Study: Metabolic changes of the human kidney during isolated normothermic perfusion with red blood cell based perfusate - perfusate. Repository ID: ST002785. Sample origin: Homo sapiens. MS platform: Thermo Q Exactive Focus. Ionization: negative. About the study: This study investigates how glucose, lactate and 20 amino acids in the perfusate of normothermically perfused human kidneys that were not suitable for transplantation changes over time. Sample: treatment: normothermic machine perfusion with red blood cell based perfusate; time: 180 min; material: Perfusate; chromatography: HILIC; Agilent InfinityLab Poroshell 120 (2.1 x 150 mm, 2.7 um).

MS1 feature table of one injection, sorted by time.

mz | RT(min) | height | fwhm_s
272.883 | 0.28 | 2.6e5 | 2
149.944 | 0.28 | 2.4e5 | 1
127.897 | 0.28 | 2.3e5 | 1
100.985 | 0.28 | 1.7e5 | 1
146.908 | 0.28 | 1.5e5 | 1
339.927 | 0.28 | 1.3e5 | 3
160.892 | 0.28 | 8.0e4 | 3
156.894 | 0.28 | 6.9e4 | 3
98.967 | 0.28 | 6.7e4 | 1
150.111 | 0.28 | 6.1e4 | 11
144.975 | 0.28 | 5.7e4 | 1
167.983 | 0.28 | 5.6e4 | 3
168.980 | 0.28 | 5.5e4 | 1
158.893 | 0.28 | 5.0e4 | 2
154.014 | 0.28 | 4.0e4 | 3
182.009 | 0.28 | 3.8e4 | 3
304.078 | 0.28 | 3.5e4 | 72
315.041 | 0.28 | 3.4e4 | 4
186.077 | 0.28 | 3.4e4 | 69
549.035 | 0.28 | 3.2e4 | 11
311.295 | 0.28 | 3.2e4 | 1
184.994 | 0.28 | 3.2e4 | 1
166.014 | 0.28 | 2.5e5 | 2
154.942 | 0.28 | 2.5e5 | 1
316.889 | 0.28 | 1.2e5 | 20
187.051 | 0.28 | 7.9e4 | 12
376.856 | 0.28 | 5.1e4 | 1
155.046 | 0.28 | 4.6e4 | 9
195.114 | 0.28 | 3.4e4 | 12
338.930 | 0.28 | 3.3e4 | 4
156.056 | 0.28 | 3.1e4 | 32
212.907 | 0.29 | 2.3e5 | 2
174.015 | 0.29 | 2.2e5 | 1
250.891 | 0.29 | 2.0e5 | 1
264.968 | 0.29 | 1.8e5 | 1
218.852 | 0.29 | 1.6e5 | 2
138.019 | 0.29 | 1.4e5 | 4
160.911 | 0.29 | 1.4e5 | 2
221.874 | 0.29 | 1.3e5 | 5
118.918 | 0.29 | 1.3e5 | 1
